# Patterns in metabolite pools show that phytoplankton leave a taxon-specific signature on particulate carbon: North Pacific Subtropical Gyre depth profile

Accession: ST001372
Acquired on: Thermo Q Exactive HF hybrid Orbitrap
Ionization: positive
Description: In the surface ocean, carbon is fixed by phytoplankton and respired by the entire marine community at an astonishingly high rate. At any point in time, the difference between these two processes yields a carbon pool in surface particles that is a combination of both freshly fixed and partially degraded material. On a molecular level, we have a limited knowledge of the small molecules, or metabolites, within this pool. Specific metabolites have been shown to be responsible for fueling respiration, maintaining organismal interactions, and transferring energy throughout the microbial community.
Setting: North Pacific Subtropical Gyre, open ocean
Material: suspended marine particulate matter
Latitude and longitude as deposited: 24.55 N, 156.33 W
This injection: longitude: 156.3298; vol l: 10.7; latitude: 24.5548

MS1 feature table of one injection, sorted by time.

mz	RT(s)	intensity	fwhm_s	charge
126.055	442	8.1e4	3	-
111.044	442	6.9e4	1	-
110.060	442	5.5e4	4	-
216.095	443	6.0e4	15	-
509.886	443	7.3e4	2	2
323.186	443	5.4e4	4	-
156.991	444	1.5e5	2	-
127.039	445	6.3e5	1	-
145.050	445	1.2e5	2	-
111.044	445	1.1e5	2	-
293.211	445	5.3e4	3	-
195.123	445	2.2e5	7	-
126.055	445	6.7e4	2	-
500.380	446	6.6e4	5	-
468.260	446	5.9e4	3	-
207.138	446	8.5e4	3	-
131.035	447	7.2e4	7	-
143.034	447	5.8e4	4	-
509.886	448	5.2e4	2	2
156.991	448	1.6e5	2	-
127.039	449	3.0e5	1	-
141.047	449	1.8e5	2	-
201.131	449	8.8e4	7	-
223.097	449	6.8e4	4	-
105.043	449	5.9e4	2	-
228.065	450	1.2e5	3	-
414.096	450	6.9e4	3	-
300.106	450	6.8e4	3	-
220.079	451	6.3e5	3	-
199.566	451	3.0e5	3	2
207.552	451	2.0e5	3	-
260.113	451	1.3e5	3	-
220.581	451	8.3e4	2	-
286.157	451	6.6e4	2	1
111.021	452	3.4e5	16	-
94.546	452	7.7e4	12	-
393.210	452	1.1e5	2	1
195.123	453	2.3e5	9	-
141.047	453	2.3e5	1	-
111.044	453	1.8e5	1	-
231.116	453	1.3e5	1	-
145.050	453	1.2e5	1	-
126.055	453	9.7e4	1	-
99.045	453	8.4e4	2	-
143.034	453	8.0e4	2	-
484.270	455	3.5e5	2	1
156.991	455	1.7e5	2	-
483.259	455	6.8e4	2	-
321.206	455	5.3e4	3	-
131.035	455	7.1e4	2	-
165.062	455	5.4e4	3	-
209.117	455	6.7e5	3	1
191.107	455	4.3e5	3	1
163.112	455	2.3e5	3	1
330.173	455	7.6e4	2	-
307.154	455	7.1e4	3	-
185.576	455	7.0e4	3	-
573.252	456	6.0e5	2	1
551.270	456	2.9e5	2	1
596.328	456	1.1e5	2	-
251.201	456	7.7e4	3	-
343.227	456	8.5e4	2	-
140.021	457	2.0e5	384	-
131.035	457	5.9e4	2	-
95.050	458	2.4e5	4	-
267.159	459	1.1e5	3	1
330.228	459	6.8e4	3	-
145.035	459	2.6e5	425	-
156.991	459	1.7e5	8	-
198.185	459	2.7e5	4	1
131.035	459	7.2e4	4	-
417.227	461	3.5e5	3	1
353.211	461	7.8e4	3	1
371.222	461	7.0e4	3	-
399.217	461	6.0e4	3	1
188.563	463	2.4e5	9	-
365.232	463	5.9e4	3	-
452.265	463	5.7e4	3	-
127.039	463	4.7e5	1	-
111.044	463	1.7e5	1	-
129.055	463	7.2e4	4	-
612.375	463	7.2e4	3	1
105.043	463	6.2e4	3	-
110.060	463	5.7e4	4	-
316.227	464	7.6e4	3	1
382.244	464	9.4e4	12	1
131.035	464	7.5e4	3	-
216.561	464	7.0e4	2	-
136.062	464	8.0e5	3	-
127.039	464	3.7e5	1	-
195.123	464	2.0e5	14	-
141.047	464	1.6e5	2	-
339.069	464	1.4e5	4	1
143.034	464	8.4e4	1	-
190.058	464	5.6e4	5	-
126.055	464	5.6e4	3	-
274.090	465	6.8e5	3	2
278.027	465	2.5e5	4	1
180.073	465	2.1e5	4	2
167.548	465	1.7e5	4	2
189.060	465	1.5e5	4	2
282.076	465	1.4e5	3	2
195.550	465	1.3e5	4	-
195.050	465	9.9e4	4	-
360.118	465	8.5e4	2	2
175.535	465	7.6e4	4	-
380.095	465	6.2e4	4	-
319.054	465	2.8e5	4	1
293.999	465	1.8e5	4	1
450.249	465	1.2e5	2	1
370.067	465	9.7e4	4	-
433.222	465	8.4e4	3	-
209.573	465	7.4e4	3	-
275.088	465	5.8e4	2	2
197.046	465	5.8e4	3	-
348.275	465	6.5e4	3	-
295.227	465	5.5e4	3	-
289.143	466	1.3e5	2	1
95.050	466	6.0e5	2	-
231.116	466	1.2e5	4	-
209.117	467	7.5e4	2	-
315.196	467	8.5e4	5	1
589.303	468	1.4e5	3	1
137.096	468	5.2e4	7	-
309.131	469	2.6e5	3	1
251.201	469	2.5e5	5	1
269.211	469	2.0e5	5	1
304.176	469	1.8e5	3	1
113.060	469	1.5e5	4	-
332.207	469	1.1e5	3	-
620.264	470	2.0e5	2	1
131.035	470	7.5e4	5	-
225.055	471	7.7e4	3	-
307.154	471	6.2e4	3	-
131.035	472	7.2e4	3	-
205.123	473	7.8e4	3	-
349.201	473	1.1e5	3	1
188.564	474	1.3e5	9	-
231.138	474	8.5e4	3	-
127.039	475	2.1e5	2	-
195.123	475	1.5e5	4	-
272.186	475	8.8e4	3	-
131.035	475	8.3e4	4	-
111.044	475	6.1e4	1	-
375.290	475	5.7e4	4	-
255.159	475	3.9e5	3	1
141.047	475	1.7e5	1	-
300.217	475	1.3e5	3	1
145.050	475	7.4e4	2	-
322.243	475	7.1e4	4	-
221.117	476	1.6e5	3	1
181.048	476	1.0e5	314	-
203.107	476	7.1e4	3	-
266.173	476	1.2e5	3	-
226.180	477	7.8e5	3	1
375.214	477	2.9e5	4	1
289.249	477	2.3e5	3	1
348.202	477	1.5e5	3	-
353.157	477	1.1e5	3	1
237.120	477	8.4e4	4	2
370.259	477	7.4e5	4	1
299.201	477	4.5e5	3	1
335.222	477	3.4e5	4	1
398.290	477	2.0e5	4	1
195.123	477	1.5e5	4	-
216.607	477	1.4e5	4	2
470.333	477	1.1e5	6	1
219.138	477	1.0e5	4	-
179.107	477	6.9e4	21	-
407.152	477	6.9e4	4	-
358.175	477	6.9e4	3	-
237.149	477	6.0e4	3	-
471.202	477	5.2e4	2	-
391.180	477	6.2e4	4	-
156.991	479	1.5e5	3	-
196.597	479	9.1e4	2	-
231.159	479	6.6e4	2	-
351.159	479	5.4e4	2	-
302.233	479	5.3e4	2	-
269.147	479	8.3e4	2	-
131.035	479	7.6e4	2	-
205.122	479	1.1e5	3	-
269.211	479	6.3e4	4	-
247.165	479	5.4e4	4	-
187.112	479	5.4e4	3	-
233.117	480	6.4e4	3	-
430.163	480	5.7e4	2	-
377.160	480	5.4e4	3	-
141.047	480	3.4e5	1	-
111.044	480	2.9e5	1	-
223.097	480	2.7e5	4	1
195.123	480	2.2e5	2	-
99.045	480	1.9e5	2	-
126.055	480	1.8e5	2	-
145.050	480	1.5e5	1	-
110.060	480	1.3e5	1	-
124.040	480	1.2e5	1	-
96.045	480	1.1e5	1	-
231.116	480	9.8e4	1	-
105.044	480	9.1e4	3	-
